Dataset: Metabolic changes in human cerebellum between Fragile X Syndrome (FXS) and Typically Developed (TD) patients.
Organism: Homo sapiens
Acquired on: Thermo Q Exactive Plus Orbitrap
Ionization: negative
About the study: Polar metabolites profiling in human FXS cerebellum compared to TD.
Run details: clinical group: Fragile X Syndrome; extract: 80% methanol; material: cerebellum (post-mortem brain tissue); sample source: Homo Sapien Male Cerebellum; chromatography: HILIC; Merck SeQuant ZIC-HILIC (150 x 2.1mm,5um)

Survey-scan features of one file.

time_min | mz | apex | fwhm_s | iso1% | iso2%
0.09 | 120.056 | 2.2e5 | 7 | - | -
0.09 | 131.035 | 2.2e5 | 7 | - | -
0.09 | 123.055 | 2.1e5 | 7 | - | -
0.09 | 82.040 | 2.1e5 | 7 | - | -
0.09 | 171.067 | 2.0e5 | 7 | - | -
0.09 | 163.062 | 1.9e5 | 7 | - | -
0.09 | 157.051 | 1.9e5 | 7 | - | -
0.09 | 124.051 | 1.9e5 | 6 | - | -
0.09 | 186.078 | 1.8e5 | 7 | - | -
0.09 | 159.067 | 1.8e5 | 7 | - | -
0.09 | 99.019 | 1.8e5 | 6 | - | -
0.09 | 105.045 | 1.8e5 | 7 | - | -
0.09 | 111.055 | 1.6e5 | 6 | - | -
0.09 | 95.024 | 1.2e5 | 6 | - | -
0.09 | 86.023 | 1.2e5 | 10 | - | -
0.09 | 173.082 | 1.1e5 | 7 | - | -
0.09 | 121.040 | 1.0e5 | 9 | - | -
0.09 | 97.039 | 9.8e4 | 7 | - | -
0.09 | 108.019 | 9.7e4 | 6 | - | -
0.09 | 137.035 | 8.8e4 | 7 | - | -
0.09 | 125.035 | 8.7e4 | 9 | - | -
0.09 | 108.056 | 8.2e4 | 6 | - | -
0.09 | 187.062 | 6.7e4 | 6 | - | -
0.09 | 166.061 | 5.9e4 | 6 | - | -
0.09 | 173.046 | 5.9e4 | 7 | - | -
0.09 | 160.051 | 5.8e4 | 6 | - | -
0.09 | 161.046 | 5.8e4 | 7 | - | -
0.09 | 225.089 | 5.7e4 | 6 | - | -
0.09 | 96.055 | 5.4e4 | 7 | - | -
0.09 | 113.034 | 5.4e4 | 7 | - | -
0.09 | 204.089 | 5.3e4 | 6 | - | -
0.09 | 116.034 | 4.7e4 | 6 | - | -
0.09 | 116.024 | 4.5e4 | 6 | - | -
0.09 | 139.050 | 4.4e4 | 7 | - | -
0.09 | 230.105 | 3.1e4 | 6 | - | -
0.09 | 241.084 | 2.8e4 | 6 | - | -
0.09 | 224.094 | 2.6e4 | 3 | - | -
0.09 | 226.073 | 2.3e4 | 6 | - | -
0.09 | 158.072 | 2.3e4 | 6 | - | -
0.11 | 184.062 | 5.3e4 | 7 | - | -
